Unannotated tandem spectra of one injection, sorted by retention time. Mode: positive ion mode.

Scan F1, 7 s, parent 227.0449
84.9597:36 90.9764:9 98.9863:12 101.9861:9 113.9637:14 116.9969:9 144.9919:42 163.0025:100 163.9400:18 181.0127:8 181.9505:9 186.0179:13 186.9562:9

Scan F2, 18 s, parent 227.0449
84.9597:44 90.9765:10 98.9865:15 101.9863:8 102.9700:6 116.9973:13 120.9804:4 135.0074:7 144.9919:49 161.9689:7 162.9672:5 163.0025:100 163.9648:5 181.0133:9 186.0184:12

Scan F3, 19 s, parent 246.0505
84.9597:27 90.9477:4 98.9864:11 101.9859:8 102.9703:4 116.9971:11 124.0868:11 144.9919:45 163.0024:100 177.9673:20 181.0128:14 186.0184:12 195.9777:8 205.0242:9

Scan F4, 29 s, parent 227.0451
84.9597:34 90.9766:14 98.9865:11 101.9857:4 102.9701:8 116.9968:12 135.0074:7 144.9919:41 163.0025:100 163.9400:9 181.0132:11 181.9507:5 186.0185:17 186.9563:7

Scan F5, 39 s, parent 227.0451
84.9597:41 90.9765:11 98.9865:14 101.9861:8 102.9701:6 116.9971:13 128.9507:6 135.0077:10 144.9919:48 163.0025:100 163.9402:14 181.0128:12 181.9505:6 186.0187:17 186.9561:7

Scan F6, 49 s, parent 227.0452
84.9597:45 90.9765:11 98.9867:17 101.9863:8 102.9703:9 116.9974:12 128.9506:7 135.0075:8 144.9919:45 163.0026:100 163.9404:23 181.0129:9 181.9511:9 186.0183:15 186.9561:9

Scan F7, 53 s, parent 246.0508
61.0400:5 84.9597:19 90.9475:5 116.9967:6 124.0872:10 144.9919:40 163.0025:100 177.9669:31 181.0127:4 186.0183:15 205.0240:11 205.9619:4

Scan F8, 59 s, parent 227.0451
84.9598:40 90.9766:12 98.9867:16 101.9861:7 102.9703:5 116.9971:12 128.9506:9 135.0078:11 144.9919:47 163.0026:100 163.9401:20 181.0130:11 181.9505:10 186.0185:17 186.9558:10

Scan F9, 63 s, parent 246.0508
84.9598:23 98.9865:9 116.9970:8 124.0868:9 144.9919:47 163.0027:100 177.9668:18 181.0133:10 186.0185:15 195.9774:7 205.0240:15

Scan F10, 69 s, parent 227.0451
84.9597:42 90.9765:10 98.9866:16 101.9863:8 102.9700:10 113.9638:7 116.9969:14 119.9973:5 128.9508:9 135.0074:11 144.9918:47 163.0025:100 163.9398:15 181.0135:12 181.9506:10 186.0186:16 186.9559:8

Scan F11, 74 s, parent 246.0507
84.9596:16 90.9478:5 98.9865:9 102.9700:6 116.9968:9 124.0867:8 144.9918:41 163.0024:100 177.9671:22 181.0123:12 186.0181:19 195.9770:7 205.0243:12 205.9627:6

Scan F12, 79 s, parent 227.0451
84.9597:40 90.9766:13 98.9865:14 101.9862:8 102.9701:8 116.9969:13 125.9863:5 128.9505:8 135.0077:7 144.9919:43 146.9613:5 163.0025:100 163.9402:22 181.0130:11 181.9506:11 186.0184:17 186.9558:14

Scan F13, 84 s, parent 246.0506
84.9598:34 90.9476:4 98.9864:21 101.9862:7 116.9967:9 124.0867:7 144.9919:58 163.0025:100 177.9667:24 181.0132:12 186.0183:15 195.9775:11 205.0238:12

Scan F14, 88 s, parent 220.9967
105.0334:100 106.0367:8 111.9681:10 139.9632:10 157.9733:11 180.0653:11

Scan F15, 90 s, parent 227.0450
84.9597:37 90.9766:13 98.9864:16 101.9862:10 102.9700:7 116.9970:11 128.9504:9 135.0074:7 144.9918:43 146.9608:6 163.0025:100 163.9400:22 181.0130:8 181.9504:10 186.0185:20 186.9558:12

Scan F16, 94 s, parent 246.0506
84.9596:20 90.9475:6 98.9863:9 116.9969:9 124.0868:8 135.0077:6 144.9919:55 163.0025:100 177.9671:23 181.0131:11 186.0185:23 195.9770:6 205.0248:15

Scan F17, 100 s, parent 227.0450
84.9597:45 90.9767:12 98.9865:13 101.9862:8 102.9700:7 105.9347:5 116.9971:13 119.9968:4 125.9861:5 128.9506:12 135.0076:8 144.9919:45 146.9611:7 163.0025:100 163.9401:23 181.0135:10 181.9506:14 186.0186:25 186.9560:18

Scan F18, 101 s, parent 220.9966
105.0334:100 106.0366:6 111.9682:13 139.9630:10 157.9736:14 180.0650:10

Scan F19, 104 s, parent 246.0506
84.9597:24 90.9475:5 98.9864:14 101.9860:6 102.9701:5 116.9970:9 124.0870:6 135.0077:5 144.9918:53 163.0026:100 177.9670:20 181.0127:10 186.0183:27 195.9775:7 205.0241:13 205.9620:6

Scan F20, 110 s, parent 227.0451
84.9597:39 90.9766:13 98.9866:16 101.9863:7 102.9700:7 105.9348:4 116.9971:13 125.9860:4 128.9506:11 135.0074:8 144.9918:43 146.9614:6 163.0025:100 163.9402:26 181.0131:11 181.9505:14 186.0184:35 186.9561:19

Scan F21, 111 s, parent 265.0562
55.9726:6 61.0401:11 83.0606:7 84.9596:12 91.0103:6 121.9570:6 123.0386:6 144.9922:60 163.0025:100 177.9670:64 181.0124:8 186.0187:17 195.9781:10 205.0240:32 207.9596:7 210.0040:37

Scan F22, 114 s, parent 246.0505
84.9597:24 90.9475:6 98.9864:15 101.9863:5 102.9702:6 116.9971:9 124.0869:9 135.0077:5 144.9918:48 163.0025:100 177.9670:19 181.0131:11 186.0183:27 195.9775:6 205.0238:12 205.9623:5 218.9938:4

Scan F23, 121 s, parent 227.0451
55.9349:4 84.9597:44 90.9766:12 98.9864:16 101.9861:8 102.9701:7 105.9346:5 116.9970:13 125.9861:6 128.9506:11 135.0075:10 144.9919:45 146.9610:6 163.0025:100 163.9400:26 181.0129:9 181.9505:12 186.0184:35 186.9559:17 204.0292:4

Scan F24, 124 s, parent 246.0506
84.9597:25 90.9476:5 98.9865:14 101.9861:7 102.9702:5 116.9967:11 124.0867:9 135.0076:4 144.9919:52 163.0025:100 177.9668:17 181.0130:11 186.0183:37 195.9777:5 205.0248:12 218.9934:4

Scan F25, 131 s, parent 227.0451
84.9597:44 90.9765:11 98.9865:15 101.9862:6 102.9701:7 116.9970:13 125.9861:6 128.9505:11 135.0073:8 144.9919:41 146.9613:6 163.0025:100 163.9400:26 181.0130:8 181.9505:14 186.0184:43 186.9559:20 204.9669:5

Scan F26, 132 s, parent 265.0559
61.0400:10 83.0605:24 84.9598:25 102.9699:7 109.9470:6 116.9974:10 144.9921:64 163.0023:100 177.9667:67 181.0133:9 186.0175:32 194.9931:9 195.9776:8 205.0239:34 205.9616:8 210.0042:28 225.8507:8 238.0003:7

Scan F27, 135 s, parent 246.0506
84.9597:21 98.9865:13 101.9865:6 102.9700:5 116.9968:7 124.0868:8 135.0075:5 144.9919:50 163.0025:100 177.9672:14 181.0132:8 186.0184:40 195.9771:4 205.0246:11 218.9935:5

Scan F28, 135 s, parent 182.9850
61.0400:100 110.0237:13 113.9635:19 119.0290:4 181.0511:18

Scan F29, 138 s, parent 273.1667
61.0400:3 79.0495:3 83.0215:23 83.0605:5 135.0779:3 163.0022:4 186.0195:3 273.1667:100

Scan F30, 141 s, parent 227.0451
84.9597:41 90.9766:12 98.9865:16 101.9861:6 102.9701:7 105.9346:4 116.9970:15 125.9862:8 128.9508:12 135.0075:8 140.0128:4 143.9968:5 144.9919:46 146.9615:6 163.0025:100 163.9401:20 181.0129:11 181.9508:12 186.0184:54 186.9560:19 204.0286:5 204.9670:4

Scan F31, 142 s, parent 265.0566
61.0403:6 83.0604:10 84.9595:12 90.9474:7 98.9861:7 101.9500:6 116.9973:5 119.9596:5 134.9611:10 144.9918:71 148.9891:11 163.0027:100 177.9666:65 181.0134:7 184.0030:6 186.0184:56 191.9942:11 194.9939:7 195.9776:13 205.0244:36 210.0047:34 218.9943:23 237.9995:12

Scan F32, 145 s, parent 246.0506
84.9598:28 90.9477:4 98.9865:11 101.9861:5 102.9701:5 116.9971:11 124.0866:11 135.0076:5 144.9919:60 163.0025:100 177.9668:16 181.0134:9 186.0185:53 195.9774:5 205.0240:14 218.9935:7

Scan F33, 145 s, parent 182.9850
61.0400:100 110.0235:21 113.9635:19 119.0293:14 131.9740:6 141.0252:4 181.0513:20

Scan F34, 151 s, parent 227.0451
84.9597:50 90.9766:11 98.9865:18 101.9863:9 102.9702:7 105.9347:5 116.9970:13 119.9966:5 125.9860:8 128.9506:10 135.0076:9 144.9919:50 146.9612:6 163.0025:100 163.9401:23 181.0127:11 181.9504:14 186.0184:68 186.9560:22 204.0293:6 204.9670:5

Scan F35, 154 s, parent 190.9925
61.0399:10 65.0190:7 90.9766:15 98.0233:17 100.0242:7 105.0332:10 107.9667:15 116.9661:31 118.9840:9 119.0345:10 122.0194:16 123.9646:10 127.9895:7 128.0191:72 132.0037:10 139.9820:82 141.0248:38 141.1760:7 142.0447:8 146.0296:12 150.0144:85 151.0347:32 154.9692:11 164.0409:13 167.0240:13 167.9771:100 168.9780:8 169.0192:26 173.0307:16 190.9928:38

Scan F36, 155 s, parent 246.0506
83.0607:5 84.9597:34 98.9865:15 101.9859:7 102.9705:7 116.9969:9 124.0867:13 125.9863:5 135.0079:5 140.0130:4 144.9918:54 163.0025:100 177.9670:16 181.0129:11 186.0184:53 195.9780:5 205.0243:12 218.9944:7

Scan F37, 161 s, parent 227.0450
84.9597:50 90.9766:14 98.9865:19 101.9862:9 102.9701:7 116.9970:12 125.9859:9 128.9507:10 135.0074:9 140.0128:5 143.9961:5 144.9918:50 146.9610:7 163.0024:100 163.9403:23 169.9772:7 181.0128:12 181.9507:12 186.0184:72 186.9559:21 204.0294:5 204.9664:4

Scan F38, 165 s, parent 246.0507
84.9596:27 98.9866:10 101.9862:4 102.9704:4 116.9970:9 124.0868:16 135.0074:4 144.9917:53 163.0024:100 177.9668:15 181.0130:8 186.0184:55 205.0245:13

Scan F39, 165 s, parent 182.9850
60.9582:4 61.0400:100 98.0234:4 101.9841:4 110.0236:32 113.9638:13 119.0293:15 120.0148:5 140.0407:4 154.9903:5 181.0511:18 182.9848:4

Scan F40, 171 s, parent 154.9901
102.0253:9 114.0294:7 114.0662:32 114.0913:100 115.0946:7

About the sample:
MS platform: Q Exactive
Sample: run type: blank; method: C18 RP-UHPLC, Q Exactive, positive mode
